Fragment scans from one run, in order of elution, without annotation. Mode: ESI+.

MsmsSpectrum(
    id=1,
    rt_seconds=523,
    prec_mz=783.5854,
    peakList=[(115.1108,0.11),(117.0890,0.08),(173.1520,0.09),(175.1305,0.09),(233.1715,0.08),(772.5690,0.08),(773.0725,0.10),(780.5896,1.00),(781.0922,0.95),(781.5945,0.66)]
)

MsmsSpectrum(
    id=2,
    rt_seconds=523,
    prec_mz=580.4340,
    peakList=[(173.1536,0.63),(233.1755,0.31),(269.7198,0.32),(298.7393,0.30),(568.9340,0.31),(569.4355,0.32),(577.4481,0.49),(577.9481,0.62),(578.7744,0.33),(580.4264,1.00)]
)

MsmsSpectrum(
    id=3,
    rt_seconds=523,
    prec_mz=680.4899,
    peakList=[(327.0782,0.22),(365.1355,0.13),(383.1388,0.40),(384.1448,0.16),(439.2033,0.50),(495.2662,0.19),(496.2690,0.10),(663.4544,1.00),(664.4575,0.51),(665.4565,0.16)]
)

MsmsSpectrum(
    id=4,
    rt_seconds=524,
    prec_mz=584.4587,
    peakList=[(115.1117,0.44),(173.1536,0.84),(233.1753,0.56),(578.7720,1.00),(579.1083,0.68),(580.4247,0.76),(580.7588,0.87),(581.0918,0.74),(582.4047,1.00),(582.9034,0.73)]
)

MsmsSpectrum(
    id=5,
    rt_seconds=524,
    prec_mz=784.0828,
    peakList=[(115.1112,0.11),(117.0914,0.09),(173.1514,0.16),(365.1374,0.11),(779.5392,0.08),(780.5901,0.65),(781.0946,1.00),(781.5962,0.57),(782.0923,0.36),(784.0715,0.36)]
)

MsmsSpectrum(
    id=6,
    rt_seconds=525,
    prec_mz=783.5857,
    peakList=[(115.1113,0.20),(117.0919,0.14),(173.1537,0.28),(175.1326,0.07),(231.1954,0.08),(233.1765,0.09),(289.2301,0.07),(780.5920,0.75),(781.0964,1.00),(781.5981,0.79)]
)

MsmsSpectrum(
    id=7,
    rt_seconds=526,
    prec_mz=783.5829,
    peakList=[(115.1120,0.06),(117.0920,0.04),(173.1540,0.05),(175.1326,0.05),(184.0754,0.03),(772.5775,0.03),(780.5936,0.67),(781.0957,1.00),(781.5949,0.36),(783.5718,0.56)]
)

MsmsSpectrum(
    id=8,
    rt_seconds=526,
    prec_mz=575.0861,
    peakList=[(115.1111,0.41),(117.0903,0.93),(173.1538,0.84),(175.1322,0.42),(214.1563,0.28),(231.1958,0.45),(233.1748,1.00),(269.7195,0.44),(298.7408,0.51),(568.9327,0.34)]
)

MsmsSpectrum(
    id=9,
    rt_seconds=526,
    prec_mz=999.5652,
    peakList=[(337.1044,1.00),(338.1056,0.37),(433.0969,0.08),(685.4368,0.26),(686.4328,0.07),(687.4407,0.08),(872.6031,0.11),(873.1086,0.15),(916.1341,0.08),(916.5946,0.07)]
)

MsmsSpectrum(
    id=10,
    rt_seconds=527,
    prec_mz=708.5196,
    peakList=[(327.0784,0.26),(383.1404,0.65),(384.1435,0.11),(439.2027,0.56),(440.2072,0.20),(495.2636,0.28),(496.2639,0.15),(663.4527,1.00),(664.4550,0.74),(708.5119,0.90)]
)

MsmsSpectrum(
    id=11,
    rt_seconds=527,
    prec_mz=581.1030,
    peakList=[(117.0914,0.41),(173.1538,0.59),(214.1541,0.35),(231.1956,0.42),(233.1748,0.54),(269.7183,0.56),(298.7390,0.35),(578.7740,0.77),(579.1078,1.00),(579.4410,0.43)]
)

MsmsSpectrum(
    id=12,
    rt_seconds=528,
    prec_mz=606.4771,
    peakList=[(173.1526,0.30),(175.1358,0.41),(231.1917,0.65),(232.2024,0.29),(269.7177,0.48),(589.7321,0.41),(597.9516,1.00),(598.4601,0.76),(600.4409,0.43),(600.9387,0.29)]
)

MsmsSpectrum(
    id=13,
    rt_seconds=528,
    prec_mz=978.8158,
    peakList=[(339.2443,0.30),(466.8516,0.10),(661.5358,0.12),(677.5309,0.26),(680.5451,0.14),(685.4420,0.11),(872.5912,0.13),(873.6245,0.10),(932.3122,0.11),(978.8013,1.00)]
)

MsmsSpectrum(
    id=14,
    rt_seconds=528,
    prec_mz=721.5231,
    peakList=[(115.0765,0.08),(175.1344,0.19),(291.2183,0.09),(380.7502,0.09),(410.2933,0.08),(551.3370,0.09),(563.3733,0.13),(607.3905,0.11),(663.4537,0.24),(685.4340,1.00)]
)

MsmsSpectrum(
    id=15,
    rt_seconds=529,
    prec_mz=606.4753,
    peakList=[(115.1102,0.07),(117.0905,0.11),(173.1524,0.08),(597.9584,0.16),(598.4559,0.11),(598.9592,0.08),(599.4468,0.06),(600.4421,0.08),(600.9376,0.06),(606.4689,1.00)]
)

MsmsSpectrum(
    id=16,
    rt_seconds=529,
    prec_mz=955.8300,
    peakList=[(603.5370,0.38),(604.5365,0.19),(619.5281,1.00),(620.5350,0.35),(637.5460,0.18),(872.6139,0.18),(873.1169,0.22),(883.7704,0.18),(937.8068,0.18),(955.8168,0.18)]
)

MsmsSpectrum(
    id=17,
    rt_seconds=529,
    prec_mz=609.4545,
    peakList=[(173.1526,0.25),(269.7173,0.19),(597.9519,0.47),(598.4562,0.54),(598.9574,0.26),(600.4291,0.31),(606.4670,0.88),(606.9707,0.94),(607.4701,0.61),(609.4498,1.00)]
)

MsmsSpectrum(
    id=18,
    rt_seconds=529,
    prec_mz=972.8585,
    peakList=[(265.2541,0.28),(339.2913,0.45),(603.5350,0.47),(619.5290,0.71),(677.5306,1.00),(884.7637,0.30),(901.7850,0.30),(937.8093,0.49),(955.8195,0.51),(956.8212,0.58)]
)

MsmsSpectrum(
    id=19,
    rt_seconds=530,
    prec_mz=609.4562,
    peakList=[(117.0918,0.11),(173.1547,0.17),(597.9543,0.21),(598.4573,0.25),(600.4302,0.10),(601.4373,0.11),(606.4686,0.64),(606.9699,0.99),(607.4688,0.49),(609.4479,1.00)]
)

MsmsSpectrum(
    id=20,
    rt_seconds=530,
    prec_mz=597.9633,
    peakList=[(115.1121,0.20),(173.1517,0.51),(214.1536,0.13),(231.1961,0.45),(272.1966,0.19),(289.2384,0.23),(301.2089,0.14),(429.2783,0.19),(595.0481,0.22),(597.9559,1.00)]
)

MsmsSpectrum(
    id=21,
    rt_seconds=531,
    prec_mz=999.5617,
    peakList=[(243.1780,0.06),(337.1053,1.00),(338.1065,0.17),(339.1086,0.10),(552.3465,0.08),(685.4365,0.27),(686.4467,0.17),(872.6107,0.14),(873.5941,0.12),(915.6080,0.06)]
)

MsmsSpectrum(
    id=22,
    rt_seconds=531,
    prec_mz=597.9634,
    peakList=[(115.1119,0.36),(117.0903,0.20),(173.1532,1.00),(231.1938,0.31),(243.1764,0.21),(269.7179,0.54),(289.2373,0.20),(298.7419,0.43),(299.2451,0.24),(327.7586,0.26)]
)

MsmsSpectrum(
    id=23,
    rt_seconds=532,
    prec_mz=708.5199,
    peakList=[(251.0469,0.15),(327.0787,0.28),(383.1404,0.83),(384.1423,0.18),(439.2026,0.88),(440.2028,0.13),(495.2631,0.47),(496.2659,0.13),(663.4523,1.00),(664.4550,0.48)]
)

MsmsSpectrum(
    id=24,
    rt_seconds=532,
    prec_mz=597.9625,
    peakList=[(115.1123,0.25),(117.0908,0.22),(173.1537,0.90),(214.1540,0.13),(231.1933,0.36),(233.1736,0.30),(243.1789,0.14),(269.7197,0.28),(298.7407,0.21),(597.9556,1.00)]
)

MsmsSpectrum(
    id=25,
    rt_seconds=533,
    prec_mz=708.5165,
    peakList=[(327.0788,0.41),(328.0800,0.16),(365.1346,0.32),(383.1409,0.73),(439.2036,0.77),(495.2650,0.31),(496.2708,0.16),(663.4527,1.00),(664.4555,0.57),(708.5112,0.77)]
)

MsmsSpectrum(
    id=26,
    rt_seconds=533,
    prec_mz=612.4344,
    peakList=[(173.1520,0.08),(243.1782,0.08),(600.4320,0.08),(600.9318,0.12),(601.4402,0.07),(608.9472,0.71),(609.4475,1.00),(609.9483,0.60),(610.4506,0.20),(612.4288,0.28)]
)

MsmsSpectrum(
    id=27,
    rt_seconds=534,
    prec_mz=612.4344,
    peakList=[(173.1538,0.16),(214.1558,0.08),(600.4330,0.10),(600.9336,0.16),(601.4348,0.08),(608.9469,0.95),(609.4483,1.00),(609.9503,0.69),(610.4489,0.23),(612.4269,0.40)]
)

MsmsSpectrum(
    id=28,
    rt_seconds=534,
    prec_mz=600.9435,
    peakList=[(115.1116,0.47),(173.1525,1.00),(231.1955,0.53),(233.1762,0.33),(269.7152,0.34),(270.2185,0.34),(298.7393,0.38),(597.9564,0.68),(598.4559,0.58),(598.9557,0.52)]
)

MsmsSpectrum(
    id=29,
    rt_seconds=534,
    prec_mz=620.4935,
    peakList=[(173.1494,0.45),(231.2009,0.44),(312.7634,0.36),(405.0070,0.43),(611.9731,0.37),(612.4733,0.51),(616.9200,0.67),(617.4316,0.61),(617.9269,1.00),(618.4294,0.40)]
)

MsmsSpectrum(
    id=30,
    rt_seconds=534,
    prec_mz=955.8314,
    peakList=[(601.5204,0.15),(603.5331,0.34),(604.5408,0.18),(619.5300,1.00),(620.5342,0.48),(637.5359,0.14),(872.6094,0.14),(873.1141,0.18),(884.7715,0.15),(901.7861,0.17)]
)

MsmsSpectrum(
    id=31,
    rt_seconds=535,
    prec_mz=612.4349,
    peakList=[(115.1126,0.08),(173.1529,0.07),(243.1749,0.06),(600.9365,0.10),(601.4330,0.07),(608.9468,0.81),(609.4498,1.00),(609.9511,0.60),(610.4487,0.20),(612.4296,0.35)]
)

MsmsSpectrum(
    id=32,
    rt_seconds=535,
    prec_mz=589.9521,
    peakList=[(173.1536,0.13),(214.1552,0.12),(581.0966,0.13),(582.0798,0.16),(582.4128,0.17),(586.4356,0.22),(586.7720,0.30),(587.7551,0.69),(588.0889,1.00),(588.4237,0.38)]
)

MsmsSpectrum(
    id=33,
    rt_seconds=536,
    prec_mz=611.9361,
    peakList=[(115.1118,0.06),(173.1544,0.08),(214.1550,0.06),(243.1744,0.07),(301.2159,0.06),(600.4304,0.12),(600.9361,0.10),(608.9470,1.00),(609.4493,0.94),(609.9495,0.63)]
)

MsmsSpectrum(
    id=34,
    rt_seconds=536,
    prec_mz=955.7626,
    peakList=[(121.1032,0.25),(339.2890,0.24),(602.5176,0.30),(603.5333,0.52),(604.5372,0.26),(619.5300,1.00),(620.5323,0.55),(901.7850,0.23),(937.7986,0.28),(955.7613,0.52)]
)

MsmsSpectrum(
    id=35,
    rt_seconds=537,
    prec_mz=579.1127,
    peakList=[(117.0910,0.42),(173.1531,1.00),(185.1333,0.25),(214.1532,0.26),(231.1942,0.39),(233.1747,0.56),(243.1771,0.25),(269.7196,0.56),(298.7405,0.72),(579.1058,0.38)]
)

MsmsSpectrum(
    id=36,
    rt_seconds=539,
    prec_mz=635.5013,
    peakList=[(157.1262,0.55),(173.1535,0.72),(211.1038,0.48),(233.1764,0.68),(255.2387,0.50),(315.9179,0.53),(626.9796,0.95),(627.4769,0.70),(632.4697,0.47),(632.5809,1.00)]
)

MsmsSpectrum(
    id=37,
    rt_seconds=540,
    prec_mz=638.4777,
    peakList=[(117.0874,0.20),(173.1531,0.15),(337.1084,0.18),(626.9727,0.22),(627.4792,0.32),(629.9402,0.14),(635.4910,0.82),(635.9917,0.68),(636.4927,0.59),(638.4695,1.00)]
)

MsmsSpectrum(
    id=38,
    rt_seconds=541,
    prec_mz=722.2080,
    peakList=[(108.0852,0.61),(233.1748,0.41),(349.2581,0.36),(447.2905,0.42),(505.3354,0.42),(563.3830,0.43),(621.4115,0.45),(716.5219,0.56),(716.8509,0.39),(720.5400,1.00)]
)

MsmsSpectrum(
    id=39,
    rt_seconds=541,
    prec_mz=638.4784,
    peakList=[(173.1545,0.12),(626.9792,0.13),(627.4767,0.25),(627.9833,0.10),(629.4445,0.08),(629.9548,0.08),(635.4897,1.00),(635.9910,0.85),(636.4928,0.41),(638.4700,0.78)]
)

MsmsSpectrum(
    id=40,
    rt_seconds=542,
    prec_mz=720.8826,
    peakList=[(117.0898,0.51),(233.1741,0.25),(505.3391,0.22),(621.4188,0.21),(679.4622,0.20),(715.1945,0.27),(715.5254,0.25),(716.5143,0.24),(716.8478,0.30),(720.8719,1.00)]
)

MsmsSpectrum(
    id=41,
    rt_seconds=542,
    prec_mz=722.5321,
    peakList=[(117.0910,0.32),(233.1712,0.20),(505.3331,0.40),(563.3712,0.26),(621.4077,0.27),(679.4594,0.26),(715.1948,0.26),(720.5366,0.47),(720.8709,0.87),(722.5256,1.00)]
)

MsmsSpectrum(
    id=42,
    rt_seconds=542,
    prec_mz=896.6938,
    peakList=[(115.1110,0.32),(117.0912,0.50),(173.1523,1.00),(185.1344,0.32),(204.1569,0.24),(231.1928,0.56),(233.1771,0.38),(859.6455,0.24),(872.6414,0.29),(889.7858,0.26)]
)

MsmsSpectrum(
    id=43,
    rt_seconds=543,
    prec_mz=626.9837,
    peakList=[(115.1112,0.23),(117.0889,0.11),(173.1526,0.56),(231.1956,0.17),(233.1748,0.15),(269.7177,0.24),(270.2246,0.10),(272.1969,0.15),(327.7602,0.15),(626.9751,1.00)]
)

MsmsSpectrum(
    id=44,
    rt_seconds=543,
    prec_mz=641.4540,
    peakList=[(115.1129,0.04),(173.1540,0.06),(214.1568,0.06),(272.7007,0.07),(629.4520,0.05),(637.9655,1.00),(638.4688,0.68),(638.9700,0.42),(639.4647,0.16),(641.4454,0.28)]
)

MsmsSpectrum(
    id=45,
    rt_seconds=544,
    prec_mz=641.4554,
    peakList=[(115.1114,0.06),(173.1530,0.10),(214.1553,0.06),(629.4483,0.09),(629.9533,0.07),(637.9681,0.97),(638.4672,1.00),(638.9708,0.48),(639.4710,0.30),(641.4475,0.36)]
)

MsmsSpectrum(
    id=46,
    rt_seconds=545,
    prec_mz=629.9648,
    peakList=[(117.0907,0.28),(173.1527,0.76),(175.1327,0.25),(231.1937,0.36),(233.1745,0.57),(269.7197,0.31),(289.2373,0.36),(626.9758,0.69),(627.4789,1.00),(627.9774,0.64)]
)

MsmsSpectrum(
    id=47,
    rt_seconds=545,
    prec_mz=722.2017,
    peakList=[(117.0904,0.43),(175.1334,0.37),(233.1730,0.26),(563.3783,0.29),(679.4550,0.27),(715.1964,0.21),(716.5220,0.29),(716.8591,0.22),(720.5444,1.00),(722.1924,0.88)]
)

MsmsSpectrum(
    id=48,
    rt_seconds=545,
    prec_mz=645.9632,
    peakList=[(115.1140,0.28),(367.2470,0.22),(638.4552,0.27),(641.9205,0.26),(641.9677,0.23),(642.4314,0.22),(642.4632,0.44),(643.4595,0.24),(643.8043,0.25),(645.9541,1.00)]
)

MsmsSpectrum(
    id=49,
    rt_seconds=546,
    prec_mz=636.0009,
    peakList=[(115.1122,0.51),(117.0907,0.43),(173.1533,0.81),(175.1312,0.23),(231.1956,0.25),(626.9774,1.00),(627.4767,0.70),(627.9753,0.23),(629.4543,0.24),(629.9596,0.21)]
)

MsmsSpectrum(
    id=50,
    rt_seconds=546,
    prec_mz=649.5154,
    peakList=[(117.0912,0.17),(173.1488,0.25),(337.1064,0.37),(640.9822,0.30),(641.9957,0.17),(645.9543,0.27),(646.4586,0.79),(647.4584,0.19),(647.5231,0.16),(649.5065,1.00)]
)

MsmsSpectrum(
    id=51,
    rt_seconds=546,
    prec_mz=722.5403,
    peakList=[(117.0912,0.26),(233.1739,0.30),(505.3268,0.31),(621.4146,0.25),(679.4575,0.26),(714.8637,0.38),(716.5057,0.27),(716.8553,0.37),(720.5389,0.51),(720.8759,1.00)]
)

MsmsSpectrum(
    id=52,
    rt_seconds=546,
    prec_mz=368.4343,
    peakList=[(262.8541,0.27),(280.2021,0.26),(285.0116,0.33),(319.8808,0.27),(324.3232,0.45),(365.1370,0.41),(366.1380,1.00)]
)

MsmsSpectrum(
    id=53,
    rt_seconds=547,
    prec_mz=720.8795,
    peakList=[(115.0732,0.17),(117.0905,0.24),(233.1742,0.21),(447.2904,0.23),(563.3819,0.16),(621.4249,0.22),(714.8667,0.17),(715.1926,0.25),(717.1780,0.24),(720.8721,1.00)]
)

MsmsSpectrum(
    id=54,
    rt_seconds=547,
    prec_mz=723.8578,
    peakList=[(117.0916,0.33),(175.1320,0.31),(621.4169,0.28),(716.5082,0.26),(720.5356,0.59),(720.8768,0.93),(721.2080,0.47),(721.5424,0.28),(722.1923,1.00),(723.8480,0.52)]
)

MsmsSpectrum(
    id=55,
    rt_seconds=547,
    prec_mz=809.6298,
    peakList=[(115.1119,0.66),(117.0935,0.48),(173.1538,1.00),(231.1874,0.80),(265.2706,0.78),(422.3365,0.50),(561.3916,0.50),(801.0897,0.66),(806.6437,0.74),(807.6404,0.74)]
)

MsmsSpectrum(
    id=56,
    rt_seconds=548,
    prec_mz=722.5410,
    peakList=[(108.0857,0.27),(117.0908,0.23),(389.2497,0.23),(447.2899,0.30),(505.3337,0.28),(714.8646,0.23),(715.1954,0.37),(716.8461,0.31),(720.5373,0.54),(720.8752,1.00)]
)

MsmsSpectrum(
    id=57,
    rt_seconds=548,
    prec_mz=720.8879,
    peakList=[(115.0749,0.73),(117.0914,0.74),(233.1745,0.77),(447.2924,0.78),(563.3781,0.96),(621.4167,0.69),(679.4597,0.63),(714.8701,0.67),(715.8706,0.72),(716.5109,1.00)]
)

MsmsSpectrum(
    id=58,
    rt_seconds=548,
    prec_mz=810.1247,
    peakList=[(117.0914,0.13),(173.1544,0.23),(174.1436,0.08),(175.1334,0.10),(231.1996,0.11),(232.1970,0.09),(233.1696,0.10),(369.2692,0.07),(693.1959,0.08),(810.1171,1.00)]
)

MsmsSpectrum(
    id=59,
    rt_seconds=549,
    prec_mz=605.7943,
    peakList=[(117.0895,0.36),(173.1529,0.49),(272.1925,0.30),(598.1223,0.39),(598.4553,0.53),(598.7911,0.47),(600.1063,0.29),(603.7944,0.89),(604.1302,0.69),(605.7864,1.00)]
)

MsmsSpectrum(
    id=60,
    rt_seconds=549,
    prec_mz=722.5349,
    peakList=[(117.0917,0.34),(175.1311,0.19),(233.1740,0.15),(389.2512,0.15),(447.2934,0.12),(621.4221,0.20),(714.8622,0.13),(720.5400,0.46),(720.8745,0.58),(722.5247,1.00)]
)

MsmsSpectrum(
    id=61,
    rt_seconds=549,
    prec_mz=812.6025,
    peakList=[(115.1086,0.33),(117.0921,0.26),(173.1539,0.28),(174.1557,0.14),(233.1739,0.13),(463.2796,0.11),(809.6135,0.87),(810.1165,1.00),(810.6147,0.43),(812.5939,0.76)]
)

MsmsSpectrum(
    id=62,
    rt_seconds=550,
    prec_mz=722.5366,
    peakList=[(117.0903,0.87),(157.1239,0.30),(233.1738,0.57),(389.2470,0.64),(505.3331,0.42),(563.3766,0.39),(679.4630,0.38),(680.4567,0.33),(720.5349,0.80),(720.8698,1.00)]
)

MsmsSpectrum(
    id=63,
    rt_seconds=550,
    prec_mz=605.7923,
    peakList=[(115.1121,0.35),(117.0928,0.27),(173.1521,0.27),(598.1157,0.49),(598.4561,0.32),(598.7911,0.33),(600.1195,0.47),(601.7628,0.28),(603.7974,1.00),(604.1296,0.61)]
)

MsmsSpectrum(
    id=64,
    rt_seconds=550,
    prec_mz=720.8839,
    peakList=[(117.0910,0.62),(175.1308,1.00),(233.1729,0.70),(505.3338,0.88),(563.3768,0.69),(714.8627,0.65),(715.1992,0.61),(715.5361,0.53),(716.5255,0.53),(717.5138,0.64)]
)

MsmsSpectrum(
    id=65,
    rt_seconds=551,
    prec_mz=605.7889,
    peakList=[(173.1534,0.18),(214.1556,0.13),(598.1169,0.13),(598.4568,0.18),(598.7909,0.16),(599.7714,0.23),(600.1063,0.20),(603.7961,0.37),(604.1280,0.29),(605.7815,1.00)]
)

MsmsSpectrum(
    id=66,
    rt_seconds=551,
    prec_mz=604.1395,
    peakList=[(173.1537,0.37),(233.1735,0.48),(298.7342,0.33),(598.1172,0.57),(598.4554,0.59),(598.7885,0.34),(599.1273,0.40),(599.7688,0.47),(600.1093,1.00),(600.4420,0.34)]
)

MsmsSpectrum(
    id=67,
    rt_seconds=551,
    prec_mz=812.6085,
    peakList=[(115.1122,0.20),(117.0895,0.10),(173.1540,0.36),(243.1714,0.06),(291.2208,0.08),(802.1078,0.06),(808.6514,0.07),(809.6124,1.00),(810.1162,0.92),(810.6153,0.51)]
)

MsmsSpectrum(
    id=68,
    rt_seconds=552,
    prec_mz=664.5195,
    peakList=[(173.1527,0.13),(269.7284,0.11),(337.1145,0.13),(369.2637,0.12),(626.9854,0.14),(655.9913,0.17),(656.8846,0.12),(658.7662,0.12),(662.5631,0.13),(664.5110,1.00)]
)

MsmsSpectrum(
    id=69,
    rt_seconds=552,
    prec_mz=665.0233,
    peakList=[(173.1521,1.00),(231.1975,0.46),(656.0016,0.82),(656.4918,0.96),(656.9857,0.74),(657.4989,0.43),(661.5033,0.40),(662.4638,0.59),(663.4642,0.44),(663.5010,0.50)]
)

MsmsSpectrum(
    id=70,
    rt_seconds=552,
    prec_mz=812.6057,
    peakList=[(115.1113,0.10),(173.1549,0.21),(175.1319,0.08),(231.1985,0.08),(233.1769,0.09),(801.1123,0.10),(809.6155,1.00),(810.1188,0.99),(810.6196,0.61),(812.5946,0.76)]
)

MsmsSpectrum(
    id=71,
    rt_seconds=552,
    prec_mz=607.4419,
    peakList=[(233.1747,0.20),(598.4477,0.21),(600.1042,0.30),(600.4421,0.20),(601.4318,0.28),(604.1375,0.28),(604.4666,0.20),(605.4508,1.00),(605.7820,0.69),(607.4339,0.87)]
)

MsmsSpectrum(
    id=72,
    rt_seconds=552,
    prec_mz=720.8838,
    peakList=[(175.1321,0.37),(447.2897,0.43),(505.3316,0.37),(621.4219,0.28),(714.8580,0.32),(715.1954,0.33),(715.5406,0.47),(716.8514,0.34),(717.1790,0.36),(720.8732,1.00)]
)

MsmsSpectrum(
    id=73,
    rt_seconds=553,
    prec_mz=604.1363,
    peakList=[(173.1524,0.36),(233.1756,0.32),(598.1184,0.92),(598.4576,0.80),(598.7899,0.37),(599.1282,0.33),(599.7731,0.51),(600.1055,0.65),(600.4401,0.43),(604.1301,1.00)]
)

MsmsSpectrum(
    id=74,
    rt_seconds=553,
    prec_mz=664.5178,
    peakList=[(115.1105,0.08),(117.0907,0.10),(173.1522,0.08),(656.0016,0.12),(656.4964,0.07),(656.9872,0.08),(658.4778,0.06),(658.9703,0.06),(662.1680,0.04),(664.5105,1.00)]
)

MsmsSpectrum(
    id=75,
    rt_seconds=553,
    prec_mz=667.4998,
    peakList=[(115.1120,0.14),(117.0893,0.11),(173.1531,0.23),(174.1581,0.09),(655.9975,0.13),(656.5084,0.16),(659.4821,0.08),(664.5104,0.98),(665.0139,1.00),(665.5131,0.55)]
)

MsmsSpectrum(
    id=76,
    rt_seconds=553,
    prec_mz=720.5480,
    peakList=[(115.0733,0.26),(117.0901,0.24),(447.2896,0.24),(563.3732,0.25),(621.4152,0.26),(714.8616,0.22),(715.1940,0.35),(715.5270,0.22),(716.8477,0.26),(720.5413,1.00)]
)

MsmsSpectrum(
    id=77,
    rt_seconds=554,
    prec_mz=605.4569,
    peakList=[(231.1948,0.40),(233.1727,0.41),(598.1183,0.60),(598.4535,0.44),(598.7905,0.35),(599.1206,0.58),(599.7704,0.68),(600.1053,0.64),(600.4327,0.56),(603.7970,1.00)]
)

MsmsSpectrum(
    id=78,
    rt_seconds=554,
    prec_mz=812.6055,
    peakList=[(115.1116,0.17),(117.0922,0.05),(173.1542,0.15),(175.1330,0.08),(231.1962,0.09),(801.6051,0.07),(809.6152,1.00),(810.1172,0.88),(810.6207,0.55),(812.5955,0.81)]
)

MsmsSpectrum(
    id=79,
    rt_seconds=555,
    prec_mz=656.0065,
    peakList=[(115.0743,0.20),(115.1122,0.26),(117.0902,0.27),(173.1526,0.79),(231.1951,0.22),(233.1747,0.23),(269.7178,0.29),(298.7374,0.27),(589.4805,0.31),(655.9973,1.00)]
)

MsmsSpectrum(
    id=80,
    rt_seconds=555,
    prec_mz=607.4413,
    peakList=[(173.1537,0.17),(598.4503,0.24),(599.7682,0.52),(600.1096,0.37),(600.4451,0.19),(604.1302,0.27),(604.4623,0.16),(605.4468,0.86),(605.7845,1.00),(607.4330,0.51)]
)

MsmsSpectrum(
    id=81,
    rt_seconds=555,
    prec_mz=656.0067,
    peakList=[(115.1111,0.48),(173.1548,1.00),(231.1953,0.33),(233.1749,0.24),(269.7174,0.36),(270.2210,0.36),(272.1979,0.36),(289.2382,0.27),(298.7401,0.44),(328.2631,0.31)]
)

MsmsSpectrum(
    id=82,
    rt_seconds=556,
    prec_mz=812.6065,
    peakList=[(115.1118,0.12),(117.0915,0.05),(173.1529,0.20),(174.1454,0.04),(231.1923,0.10),(407.3169,0.04),(801.6087,0.04),(809.6141,0.81),(810.1166,1.00),(810.6188,0.39)]
)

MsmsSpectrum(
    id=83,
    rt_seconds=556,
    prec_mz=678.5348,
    peakList=[(115.1120,0.19),(117.0915,0.13),(337.1025,0.28),(338.1070,0.19),(365.1359,0.53),(366.1388,0.17),(664.4485,0.10),(675.9857,0.14),(676.9717,0.10),(678.5263,1.00)]
)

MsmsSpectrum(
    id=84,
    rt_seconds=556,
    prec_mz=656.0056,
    peakList=[(115.1117,0.22),(117.0910,0.19),(173.1542,0.55),(231.1956,0.30),(269.7201,0.37),(272.1951,0.16),(289.2343,0.26),(298.7396,0.17),(327.7590,0.14),(655.9989,1.00)]
)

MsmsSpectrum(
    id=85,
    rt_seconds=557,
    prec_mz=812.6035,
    peakList=[(115.1117,0.15),(117.0937,0.06),(173.1530,0.23),(231.1942,0.08),(233.1747,0.11),(371.2462,0.08),(809.6150,0.99),(810.1153,0.92),(810.6201,0.61),(812.5958,1.00)]
)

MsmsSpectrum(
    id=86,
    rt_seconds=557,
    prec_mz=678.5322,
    peakList=[(173.1538,0.26),(233.1759,0.12),(337.1041,0.25),(365.1384,0.46),(366.1405,0.15),(667.4682,0.09),(674.9689,0.31),(675.4781,0.22),(675.9744,0.23),(678.5242,1.00)]
)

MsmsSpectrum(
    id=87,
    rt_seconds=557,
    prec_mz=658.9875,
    peakList=[(115.1128,0.23),(173.1530,0.82),(233.1731,0.22),(269.7183,0.28),(289.2383,0.23),(298.7392,0.31),(301.2178,0.34),(655.9957,1.00),(656.4991,0.61),(657.0040,0.61)]
)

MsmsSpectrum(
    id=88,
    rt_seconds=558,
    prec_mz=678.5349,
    peakList=[(337.1030,0.47),(365.1335,1.00),(366.1417,0.19),(663.4498,0.20),(670.0104,0.21),(670.5204,0.31),(674.9753,0.40),(675.4742,0.58),(675.9826,0.49),(676.4727,0.20)]
)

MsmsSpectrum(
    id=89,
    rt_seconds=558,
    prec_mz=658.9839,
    peakList=[(115.1116,0.65),(173.1537,0.84),(175.1332,0.35),(231.1951,0.49),(269.7206,0.27),(298.7376,0.31),(655.9988,0.95),(656.4980,1.00),(656.9930,0.48),(658.9800,0.52)]
)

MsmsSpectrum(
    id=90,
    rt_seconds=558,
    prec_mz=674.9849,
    peakList=[(173.1524,0.27),(283.2664,0.24),(337.1042,0.31),(365.1362,0.72),(605.4453,0.17),(671.4724,0.27),(671.9694,0.23),(672.4962,0.16),(673.4650,0.25),(674.9749,1.00)]
)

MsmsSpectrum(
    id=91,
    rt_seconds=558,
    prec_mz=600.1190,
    peakList=[(117.0900,0.24),(173.1537,0.55),(175.1307,0.22),(231.1944,0.40),(233.1746,0.42),(298.7382,0.57),(327.7650,0.39),(598.1214,0.71),(598.4523,1.00),(600.1152,0.26)]
)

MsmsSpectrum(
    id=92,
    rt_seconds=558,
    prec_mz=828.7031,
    peakList=[(266.2842,0.31),(284.2967,0.26),(648.6201,0.16),(666.6443,1.00),(667.6403,0.82),(668.6467,0.16),(669.4628,0.13),(711.9402,0.13),(825.6639,0.21),(828.6978,0.16)]
)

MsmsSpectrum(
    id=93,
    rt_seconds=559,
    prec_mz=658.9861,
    peakList=[(115.1108,0.31),(173.1533,1.00),(214.1500,0.29),(231.1956,0.35),(233.1763,0.32),(327.7623,0.30),(655.9968,0.60),(656.4955,0.89),(657.0005,0.61),(658.9787,0.31)]
)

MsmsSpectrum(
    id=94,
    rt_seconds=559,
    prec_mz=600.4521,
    peakList=[(117.0911,0.28),(173.1529,0.31),(175.1325,0.33),(233.1736,0.54),(298.7399,0.19),(327.7592,0.30),(356.7820,0.19),(598.1212,0.69),(598.4549,1.00),(598.7903,0.33)]
)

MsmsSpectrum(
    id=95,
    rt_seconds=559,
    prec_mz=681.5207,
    peakList=[(337.1045,0.32),(365.1361,0.60),(366.1374,0.11),(663.4545,0.11),(677.9595,0.12),(678.4534,0.12),(678.5288,0.81),(678.9621,0.10),(679.0229,1.00),(679.5276,0.46)]
)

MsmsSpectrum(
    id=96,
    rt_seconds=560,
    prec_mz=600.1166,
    peakList=[(115.1120,0.25),(117.0918,0.47),(173.1536,0.61),(175.1309,0.27),(233.1750,0.55),(269.7194,0.35),(298.7418,0.32),(357.2855,0.24),(598.1199,1.00),(598.4550,0.99)]
)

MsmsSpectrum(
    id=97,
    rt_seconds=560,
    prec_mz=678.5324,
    peakList=[(233.1745,0.09),(309.2009,0.12),(337.1021,0.45),(338.1033,0.14),(365.1354,0.71),(366.1444,0.25),(674.9778,0.16),(675.4671,0.15),(676.4737,0.12),(678.5230,1.00)]
)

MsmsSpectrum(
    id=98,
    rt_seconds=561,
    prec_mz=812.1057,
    peakList=[(115.1111,0.06),(117.0904,0.07),(173.1536,0.10),(233.1747,0.07),(290.2415,0.03),(801.1035,0.04),(801.6048,0.04),(809.6166,0.98),(810.1177,1.00),(812.0944,0.99)]
)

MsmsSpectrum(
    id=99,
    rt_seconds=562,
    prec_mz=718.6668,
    peakList=[(117.0912,0.48),(157.1228,0.28),(159.1402,0.25),(175.1328,0.62),(233.1738,0.82),(309.2791,1.00),(386.7892,0.25),(447.2935,0.35),(563.3760,0.53),(621.4103,0.50)]
)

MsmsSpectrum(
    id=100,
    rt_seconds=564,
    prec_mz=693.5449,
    peakList=[(117.0914,0.79),(173.1541,1.00),(269.7145,0.43),(298.7743,0.49),(327.7588,0.47),(415.3181,0.45),(676.9192,0.43),(685.0076,0.75),(687.4918,0.74),(687.9662,0.49)]
)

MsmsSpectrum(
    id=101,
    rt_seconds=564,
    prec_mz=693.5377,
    peakList=[(115.1155,0.08),(289.2289,0.06),(291.2177,0.05),(351.1140,0.05),(685.0188,0.05),(685.5142,0.10),(687.9847,0.05),(691.4738,0.07),(691.9757,0.05),(693.5296,1.00)]
)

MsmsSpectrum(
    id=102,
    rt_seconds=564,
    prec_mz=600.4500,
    peakList=[(115.1117,0.32),(117.0910,0.57),(173.1526,0.57),(231.1940,0.24),(233.1736,0.44),(269.7180,0.33),(298.7401,0.32),(598.1217,1.00),(598.4564,0.97),(598.7908,0.43)]
)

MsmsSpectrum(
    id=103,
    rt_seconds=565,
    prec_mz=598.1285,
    peakList=[(115.1115,0.50),(117.0915,0.41),(173.1540,1.00),(175.1310,0.41),(231.1937,0.39),(233.1750,0.41),(269.7210,0.70),(272.1985,0.33),(298.7440,0.39),(598.1227,0.66)]
)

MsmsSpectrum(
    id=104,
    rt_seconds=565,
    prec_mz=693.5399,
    peakList=[(115.1119,0.11),(117.0908,0.12),(173.1532,0.11),(175.1318,0.05),(231.1931,0.05),(365.1369,0.04),(685.0198,0.06),(686.5076,0.04),(687.4864,0.04),(693.5324,1.00)]
)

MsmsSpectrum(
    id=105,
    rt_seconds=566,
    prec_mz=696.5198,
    peakList=[(115.1117,0.11),(173.1552,0.36),(175.1346,0.09),(233.1715,0.10),(685.5123,0.11),(686.0159,0.11),(693.5311,0.80),(694.0325,1.00),(694.5353,0.58),(696.5140,0.48)]
)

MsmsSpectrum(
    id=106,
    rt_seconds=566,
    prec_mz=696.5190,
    peakList=[(115.1121,0.09),(173.1531,0.13),(231.1943,0.08),(233.1728,0.06),(685.0208,0.09),(686.0234,0.07),(693.5323,0.95),(694.0329,1.00),(694.5366,0.40),(696.5103,0.85)]
)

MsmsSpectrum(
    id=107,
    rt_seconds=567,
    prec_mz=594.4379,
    peakList=[(115.1117,0.60),(117.0906,0.67),(173.1535,0.97),(175.1329,0.68),(214.1542,0.51),(231.1957,0.46),(233.1741,1.00),(291.2162,0.57),(298.7408,0.55),(327.7610,0.61)]
)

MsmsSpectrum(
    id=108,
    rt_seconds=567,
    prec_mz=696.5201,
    peakList=[(115.1120,0.08),(117.0902,0.07),(173.1536,0.09),(298.7392,0.04),(685.0187,0.07),(685.5200,0.09),(686.0267,0.04),(693.5299,1.00),(694.0309,0.85),(694.5328,0.43)]
)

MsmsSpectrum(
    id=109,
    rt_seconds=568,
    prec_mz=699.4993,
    peakList=[(115.1130,0.07),(173.1538,0.09),(231.1964,0.03),(233.1767,0.03),(272.1990,0.04),(429.2841,0.03),(696.0098,0.67),(696.5089,1.00),(697.0093,0.55),(697.5148,0.24)]
)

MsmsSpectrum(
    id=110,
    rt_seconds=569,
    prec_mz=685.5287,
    peakList=[(115.0748,0.23),(115.1120,0.31),(173.1519,0.73),(231.1959,0.51),(232.1983,0.28),(243.1750,0.27),(269.7149,0.27),(298.7394,0.38),(356.7789,0.26),(685.5190,1.00)]
)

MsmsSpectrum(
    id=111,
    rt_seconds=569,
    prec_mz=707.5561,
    peakList=[(115.1112,0.18),(117.0944,0.17),(283.2592,0.24),(289.2427,0.14),(365.1350,1.00),(366.1375,0.47),(626.1348,0.12),(703.9995,0.23),(704.4965,0.60),(704.9974,0.21)]
)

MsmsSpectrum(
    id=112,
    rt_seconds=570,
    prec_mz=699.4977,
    peakList=[(115.1115,0.03),(173.1526,0.04),(214.1557,0.04),(687.5003,0.02),(687.9996,0.03),(696.0083,0.66),(696.5104,1.00),(697.0126,0.45),(697.5128,0.14),(699.4882,0.24)]
)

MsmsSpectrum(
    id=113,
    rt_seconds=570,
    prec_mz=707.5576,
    peakList=[(165.9260,0.09),(365.1362,1.00),(366.1386,0.15),(609.7468,0.09),(699.0107,0.10),(704.0014,0.27),(704.4914,0.32),(705.0034,0.26),(705.5015,0.11),(707.5476,0.99)]
)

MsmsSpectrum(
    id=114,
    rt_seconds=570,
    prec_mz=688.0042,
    peakList=[(115.1104,0.60),(117.0904,0.31),(173.1531,1.00),(233.1741,0.42),(269.7182,0.50),(298.7394,0.35),(685.0192,0.99),(685.5209,0.95),(686.0225,0.42),(688.0001,0.50)]
)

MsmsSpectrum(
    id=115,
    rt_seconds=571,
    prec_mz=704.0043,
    peakList=[(233.1704,0.18),(286.8675,0.20),(325.8073,0.16),(365.1355,0.96),(695.4767,0.22),(700.0051,0.31),(700.5018,0.27),(701.0215,0.32),(701.4821,0.27),(703.9994,1.00)]
)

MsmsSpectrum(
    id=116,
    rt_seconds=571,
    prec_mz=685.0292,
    peakList=[(115.1101,0.34),(117.0903,0.31),(173.1546,1.00),(174.1525,0.34),(214.1507,0.24),(231.1952,0.55),(233.1766,0.52),(298.7419,0.53),(313.1956,0.26),(327.7608,0.41)]
)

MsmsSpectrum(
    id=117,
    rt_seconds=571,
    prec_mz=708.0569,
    peakList=[(173.1534,0.13),(365.1359,0.42),(366.1376,0.22),(703.9911,0.09),(704.4974,0.29),(705.0020,0.15),(705.5020,0.10),(705.9802,0.11),(706.4797,0.32),(708.0503,1.00)]
)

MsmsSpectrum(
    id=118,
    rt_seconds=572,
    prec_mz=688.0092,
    peakList=[(115.1117,0.35),(117.0890,0.37),(173.1535,0.67),(231.1979,0.57),(233.1747,0.30),(289.2391,0.36),(328.2643,0.38),(685.0179,0.85),(685.5171,1.00),(686.0235,0.25)]
)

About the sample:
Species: Homo sapiens
MS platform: maXis
Study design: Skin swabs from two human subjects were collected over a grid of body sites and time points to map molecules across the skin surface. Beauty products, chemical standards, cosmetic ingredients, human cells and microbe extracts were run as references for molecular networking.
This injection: material: skin swab
Project: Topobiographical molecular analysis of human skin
